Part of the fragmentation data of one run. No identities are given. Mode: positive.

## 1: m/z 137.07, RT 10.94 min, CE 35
m/e,Relative
81.08,6
88.99,31
89.98,100
91.01,6
95.08,6
109.01,4
118.01,5
119.01,15
120.04,9

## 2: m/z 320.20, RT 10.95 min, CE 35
m/e,Relative
107.00,57
220.27,9
235.37,14
236.15,13
248.23,12
250.54,9
255.46,10
262.20,9
273.45,9
274.20,67
275.16,100
276.35,14
278.44,13
292.23,17
302.14,63
303.10,33
311.16,9
320.38,10

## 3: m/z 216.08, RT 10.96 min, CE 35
m/e,Relative
170.07,10
181.07,7
192.41,2
198.92,100

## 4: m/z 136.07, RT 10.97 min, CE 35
m/e,Relative
89.03,100
89.99,36
106.96,2
108.04,3
117.96,13
118.98,19

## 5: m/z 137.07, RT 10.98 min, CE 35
m/e,Relative
81.05,7
89.01,28
90.01,100
91.04,5
95.09,7
108.07,3
109.07,3
110.01,2
117.48,2
118.24,5
118.97,14
120.06,10
122.62,2

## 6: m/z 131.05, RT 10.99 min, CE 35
m/e,Relative
73.02,14
86.01,90
87.04,100
88.01,4
89.05,4
101.02,10
104.00,28
105.09,14
114.89,31
116.01,8

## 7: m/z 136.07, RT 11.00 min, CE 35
m/e,Relative
88.99,100
89.99,35
108.13,3
117.91,13
119.09,20

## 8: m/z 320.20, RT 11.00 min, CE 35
m/e,Relative
106.96,90
235.26,14
236.36,15
257.26,16
273.52,21
274.32,70
275.22,100
276.26,25
277.23,17
278.23,19
290.50,25
291.40,27
292.15,18
297.18,16
301.52,20
302.15,86
303.07,56
305.37,15

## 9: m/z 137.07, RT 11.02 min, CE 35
m/e,Relative
81.08,7
89.06,30
90.01,100
90.97,5
95.09,7
108.13,2
109.04,3
110.01,2
117.97,5
118.97,16
120.08,9
123.71,2

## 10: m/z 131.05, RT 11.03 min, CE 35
m/e,Relative
73.01,16
86.02,96
87.00,100
88.03,5
89.09,3
101.01,12
103.98,24
105.09,12
114.98,35
116.11,10

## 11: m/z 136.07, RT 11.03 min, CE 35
m/e,Relative
88.98,100
90.07,37
108.08,3
117.97,12
119.11,18

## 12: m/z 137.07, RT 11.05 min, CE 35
m/e,Relative
81.06,5
88.99,31
89.99,100
91.05,5
95.10,6
109.13,4
117.93,5
118.95,15
120.00,9

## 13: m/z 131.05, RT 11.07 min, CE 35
m/e,Relative
72.98,14
85.97,90
86.97,100
87.93,4
89.05,5
100.97,11
104.10,26
105.12,12
115.01,27
116.07,8
123.66,2

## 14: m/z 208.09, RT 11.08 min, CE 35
m/e,Relative
74.10,38
101.96,22
120.12,32
144.94,12
146.09,88
161.97,70
163.20,38
165.21,6
166.32,8
167.03,34
172.22,5
184.05,6
184.96,23
189.39,7
190.22,42
191.09,100
193.39,7
198.91,7

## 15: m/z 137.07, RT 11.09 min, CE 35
m/e,Relative
81.05,7
89.03,30
90.01,100
91.05,7
95.08,7
108.95,5
110.04,3
117.78,6
118.96,16
119.97,9

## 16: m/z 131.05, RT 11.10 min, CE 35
m/e,Relative
73.00,13
75.05,2
86.01,95
87.02,100
87.92,4
88.99,5
101.05,11
102.00,2
103.97,31
105.06,11
114.94,25
116.08,9

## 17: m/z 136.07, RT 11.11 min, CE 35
m/e,Relative
88.97,100
90.12,37
108.13,4
117.98,12
119.06,20

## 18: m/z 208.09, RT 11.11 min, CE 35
m/e,Relative
74.05,39
102.09,23
118.10,5
120.00,35
144.95,11
146.11,91
161.99,71
163.20,46
165.10,7
166.22,6
167.00,36
172.00,9
180.19,6
183.85,7
184.97,28
189.33,7
190.24,38
191.09,100

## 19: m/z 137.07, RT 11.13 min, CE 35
m/e,Relative
81.03,5
88.97,28
90.01,100
91.02,6
95.06,7
109.04,4
117.98,4
118.95,16
120.00,8

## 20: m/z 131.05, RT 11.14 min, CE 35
m/e,Relative
73.10,14
75.05,2
85.99,84
86.99,100
88.08,4
89.04,5
100.97,11
104.01,25
105.15,12
115.03,25
116.14,9

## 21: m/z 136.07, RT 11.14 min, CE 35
m/e,Relative
88.92,100
89.99,39
108.06,3
117.99,14
119.04,20
124.29,2

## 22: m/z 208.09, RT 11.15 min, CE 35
m/e,Relative
73.96,43
102.12,25
120.03,33
144.40,6
145.21,8
146.09,96
161.12,6
162.05,72
163.22,42
165.15,6
166.17,6
166.97,36
180.09,6
183.99,8
184.86,25
190.02,43
191.08,100
193.27,6

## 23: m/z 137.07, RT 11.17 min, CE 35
m/e,Relative
81.06,4
90.02,100
91.05,3
95.10,6
109.03,2
118.96,7
119.99,6

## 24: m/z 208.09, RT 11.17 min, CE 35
m/e,Relative
74.00,42
101.99,19
118.01,5
120.09,36
144.89,6
146.07,85
161.24,8
162.06,63
163.13,45
165.10,5
166.87,45
180.19,5
183.83,8
184.97,25
189.27,5
190.12,27
191.10,100
193.49,9

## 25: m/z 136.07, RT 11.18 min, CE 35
m/e,Relative
88.98,100
90.02,42
107.14,2
108.09,4
117.95,11
119.03,19

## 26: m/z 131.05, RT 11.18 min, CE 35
m/e,Relative
72.96,14
75.04,2
85.98,85
86.99,100
87.96,6
88.98,5
100.99,11
103.97,26
105.02,13
112.27,2
115.01,28
116.11,8

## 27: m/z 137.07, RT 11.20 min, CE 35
m/e,Relative
81.06,3
90.01,100
91.08,3
95.11,5
109.00,3
118.92,8
119.99,7

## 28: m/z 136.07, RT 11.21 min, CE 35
m/e,Relative
89.02,100
90.00,37
108.09,4
115.32,2
117.93,13
119.03,18

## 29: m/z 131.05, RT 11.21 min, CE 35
m/e,Relative
73.08,14
85.99,78
86.98,100
87.95,4
89.09,4
100.97,10
101.99,2
104.02,27
105.11,13
115.01,29
116.06,10

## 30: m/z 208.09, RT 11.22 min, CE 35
m/e,Relative
74.00,35
102.03,19
120.10,31
144.96,6
146.09,81
161.07,7
162.09,54
163.17,33
165.14,6
166.28,6
167.00,40
179.14,5
184.85,22
189.32,5
190.12,35
191.08,100
193.47,10
194.16,8

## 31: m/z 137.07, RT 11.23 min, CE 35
m/e,Relative
81.07,7
88.97,30
89.98,100
90.97,6
95.11,5
109.07,3
117.92,5
118.97,15
120.06,8

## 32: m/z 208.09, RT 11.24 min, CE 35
m/e,Relative
73.99,41
102.01,23
118.09,5
120.02,35
145.00,5
146.08,97
161.97,51
163.02,23
165.28,8
166.21,7
167.02,38
180.21,6
184.95,23
189.09,4
190.14,37
191.16,100
193.52,18
194.17,5

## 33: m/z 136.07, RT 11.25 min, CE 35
m/e,Relative
89.03,100
90.01,37
108.02,4
117.92,14
119.04,19

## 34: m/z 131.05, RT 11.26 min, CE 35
m/e,Relative
73.05,18
86.00,73
87.10,100
88.02,4
89.09,6
101.05,12
102.03,3
104.02,32
105.05,15
112.40,3
114.97,33
116.03,9
121.17,4
123.87,6

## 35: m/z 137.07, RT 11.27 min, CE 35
m/e,Relative
81.08,7
89.04,32
90.00,100
90.99,7
95.03,7
109.05,3
110.13,3
117.96,5
118.94,16
120.03,11

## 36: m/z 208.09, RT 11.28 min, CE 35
m/e,Relative
73.96,41
102.05,23
119.99,35
145.45,8
146.10,83
161.43,10
162.08,39
163.08,16
165.17,5
166.37,6
167.11,22
180.11,4
184.17,4
185.00,14
190.00,28
191.12,100
193.31,8
194.17,4

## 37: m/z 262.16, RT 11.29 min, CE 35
m/e,Relative
215.17,3
216.11,2
244.93,100
247.19,3
262.33,3

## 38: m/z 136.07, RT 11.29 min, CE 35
m/e,Relative
89.00,100
90.00,37
108.02,4
115.37,2
117.94,13
118.99,21

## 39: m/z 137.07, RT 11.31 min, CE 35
m/e,Relative
80.99,7
89.02,29
90.02,100
91.00,5
95.04,7
109.06,3
110.01,3
117.90,4
118.95,14
120.09,9

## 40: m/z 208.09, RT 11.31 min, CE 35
m/e,Relative
71.97,2
73.99,42
102.03,26
116.93,2
118.01,4
120.15,32
145.17,8
146.13,89
161.97,52
163.09,9
165.11,3
167.03,15
185.03,10
189.18,3
190.08,19
191.07,100
193.39,7
194.19,2

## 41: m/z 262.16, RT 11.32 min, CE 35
m/e,Relative
158.24,2
161.25,3
215.28,3
216.05,2
217.14,2
221.14,2
234.35,3
238.82,2
244.53,39
245.14,100
247.23,6
262.24,4

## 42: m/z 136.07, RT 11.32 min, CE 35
m/e,Relative
88.97,100
90.00,38
107.04,2
108.12,4
117.93,12
119.10,20

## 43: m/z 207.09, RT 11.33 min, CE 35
m/e,Relative
74.05,41
102.09,22
118.12,3
120.15,31
133.18,4
145.09,60
146.10,33
151.07,7
159.87,4
161.01,50
162.12,28
165.17,8
166.13,4
177.85,3
179.13,3
189.07,20
190.11,100
192.52,4

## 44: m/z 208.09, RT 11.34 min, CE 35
m/e,Relative
73.97,54
102.08,33
118.02,5
120.00,41
145.13,33
146.11,100
147.10,8
151.19,6
160.31,5
161.09,21
162.07,56
163.07,13
167.08,9
189.08,7
190.05,57
191.17,98
192.13,10
193.08,8

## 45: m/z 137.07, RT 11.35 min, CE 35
m/e,Relative
81.00,3
89.96,100
91.04,3
95.03,6
109.06,2
118.91,8
120.09,6

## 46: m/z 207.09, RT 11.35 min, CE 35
m/e,Relative
71.99,2
73.95,44
102.02,24
118.14,4
120.12,32
133.03,3
145.09,61
146.07,35
151.26,5
161.00,54
162.18,19
165.08,6
166.08,3
179.17,3
189.26,15
190.12,100
192.52,5
193.32,3

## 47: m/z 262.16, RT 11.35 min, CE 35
m/e,Relative
157.07,2
158.16,2
244.98,100
247.28,3
262.36,2

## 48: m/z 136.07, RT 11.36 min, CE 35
m/e,Relative
89.00,100
90.00,36
107.00,2
108.01,4
115.38,2
117.98,13
119.03,20
124.29,2

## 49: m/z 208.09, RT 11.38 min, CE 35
m/e,Relative
72.03,4
74.06,55
102.04,32
118.11,3
120.02,44
121.11,2
145.02,23
146.09,88
147.10,6
161.03,24
162.01,46
163.16,8
190.06,44
191.11,100
192.11,5
193.13,3

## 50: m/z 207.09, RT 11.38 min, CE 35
m/e,Relative
73.97,42
101.96,25
118.13,4
120.12,35
133.09,2
145.06,71
146.22,33
151.15,4
161.00,51
162.12,12
165.16,5
189.19,9
190.09,100

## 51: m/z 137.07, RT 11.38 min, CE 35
m/e,Relative
81.10,3
90.01,100
91.03,3
94.99,5
109.09,3
118.93,7
120.09,7

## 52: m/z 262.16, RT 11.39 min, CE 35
m/e,Relative
157.17,3
158.13,3
161.11,4
216.13,2
245.00,100
247.18,3
262.31,3

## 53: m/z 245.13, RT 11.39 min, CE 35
m/e,Relative
133.04,16
149.00,6
150.91,49
159.98,7
165.88,9
167.05,13
168.49,47
169.19,100
191.22,11
198.13,5
199.16,15
200.15,8
201.08,7
203.16,7
209.06,25
217.16,11
227.17,59
228.21,10

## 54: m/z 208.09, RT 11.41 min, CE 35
m/e,Relative
71.90,5
73.97,54
75.09,2
102.01,29
118.03,5
120.10,43
121.13,3
145.09,33
146.10,98
147.13,8
161.04,26
162.05,42
163.09,6
167.04,3
189.17,2
190.10,53
191.10,100
192.11,7

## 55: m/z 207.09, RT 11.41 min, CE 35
m/e,Relative
73.97,40
102.01,27
118.11,4
120.05,32
145.05,67
146.06,34
151.11,2
160.42,4
161.05,44
162.14,5
189.30,7
190.13,100

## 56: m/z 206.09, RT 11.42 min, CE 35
m/e,Relative
71.97,2
74.03,43
101.99,24
116.12,4
118.00,4
120.03,38
144.05,38
145.11,66
160.00,54
161.19,5
162.21,4
165.01,6
183.09,4
188.07,14
189.01,100

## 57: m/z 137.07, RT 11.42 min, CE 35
m/e,Relative
81.13,4
89.96,100
91.04,3
95.07,5
109.03,2
118.92,7
119.96,6

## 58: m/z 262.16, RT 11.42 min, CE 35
m/e,Relative
115.10,2
117.13,3
157.12,6
158.16,7
159.01,2
161.24,7
215.16,3
217.15,2
234.25,2
244.99,100
247.31,3
262.28,4

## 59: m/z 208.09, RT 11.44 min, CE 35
m/e,Relative
71.95,3
74.05,50
75.08,3
102.05,31
118.06,4
120.02,34
121.13,2
145.11,28
146.09,100
147.06,5
161.15,24
162.10,39
163.12,7
190.07,41
191.10,81
192.22,6

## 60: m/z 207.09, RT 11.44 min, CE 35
m/e,Relative
72.07,3
74.07,41
102.04,24
117.96,5
120.00,35
145.06,70
146.14,34
160.96,51
162.16,6
189.13,4
190.10,100

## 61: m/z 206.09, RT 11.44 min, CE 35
m/e,Relative
71.96,3
74.07,42
101.95,23
118.03,4
120.02,34
144.02,30
145.03,64
160.01,48
161.06,2
162.14,3
165.12,3
183.16,2
188.19,11
189.12,100

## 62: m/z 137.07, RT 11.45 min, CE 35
m/e,Relative
81.10,4
89.98,100
91.05,3
95.06,5
109.06,3
118.89,7
119.99,7

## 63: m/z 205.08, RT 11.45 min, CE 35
m/e,Relative
72.09,3
74.01,42
102.09,28
118.04,4
120.09,31
144.09,96
158.98,55
161.17,6
163.09,4
177.05,4
187.08,9
188.07,100

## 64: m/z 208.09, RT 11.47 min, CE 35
m/e,Relative
74.04,52
74.95,3
102.00,38
117.20,2
118.03,6
120.05,44
121.09,2
145.01,26
146.07,100
147.16,6
161.00,19
162.01,36
163.14,8
190.07,45
191.14,85
192.21,4

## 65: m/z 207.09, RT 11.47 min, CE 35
m/e,Relative
72.08,3
73.92,46
102.10,27
118.12,3
120.03,38
145.04,71
146.14,36
160.98,49
162.10,5
189.22,4
190.09,100

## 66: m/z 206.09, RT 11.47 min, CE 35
m/e,Relative
73.97,45
102.06,24
118.04,4
120.03,32
144.10,35
145.08,67
160.05,50
162.21,4
165.09,3
183.13,3
188.07,8
189.03,100

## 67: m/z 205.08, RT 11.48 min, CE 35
m/e,Relative
72.09,3
73.97,41
102.12,24
117.98,4
120.02,30
144.03,96
158.99,51
161.18,6
163.18,3
177.03,2
187.12,10
188.09,100

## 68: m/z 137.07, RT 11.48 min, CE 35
m/e,Relative
81.08,4
89.98,100
91.08,3
95.02,6
109.01,2
118.91,6
119.99,7

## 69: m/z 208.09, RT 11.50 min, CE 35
m/e,Relative
71.94,5
73.99,57
75.10,3
84.10,3
101.97,35
118.16,6
120.00,46
121.11,3
145.12,33
146.11,100
147.14,6
161.09,24
162.03,43
163.18,9
190.10,42
191.08,93
192.16,4

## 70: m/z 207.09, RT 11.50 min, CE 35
m/e,Relative
73.95,43
83.99,3
101.91,26
118.10,3
120.03,35
145.06,68
146.09,36
160.98,49
162.16,4
163.13,2
190.07,100

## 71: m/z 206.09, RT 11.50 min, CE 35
m/e,Relative
73.98,45
102.01,29
116.05,2
118.15,4
120.07,35
144.10,40
145.11,65
160.03,53
161.21,2
162.11,3
165.02,2
188.03,10
189.06,100

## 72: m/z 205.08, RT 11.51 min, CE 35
m/e,Relative
73.99,47
88.10,2
101.99,27
115.12,2
118.07,3
120.02,32
144.04,96
158.94,54
161.19,6
163.19,3
164.07,2
177.16,4
187.12,9
188.08,100

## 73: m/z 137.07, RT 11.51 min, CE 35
m/e,Relative
81.07,3
90.02,100
90.98,3
95.07,6
109.04,3
118.93,7
119.96,7

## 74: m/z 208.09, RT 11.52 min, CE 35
m/e,Relative
72.03,3
74.08,57
75.07,3
101.28,2
102.14,31
103.13,3
118.03,9
120.07,44
145.06,36
146.06,100
147.20,5
160.96,20
162.04,44
163.08,8
190.08,45
191.11,96
192.20,3

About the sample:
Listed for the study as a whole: Medicago truncatula, blank sample
Mass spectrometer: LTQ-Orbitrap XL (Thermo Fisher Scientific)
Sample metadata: cultivar: Jemalong A17; organism: Medicago truncatula; tissue: shoot; treatment: 13C-labeled
Title: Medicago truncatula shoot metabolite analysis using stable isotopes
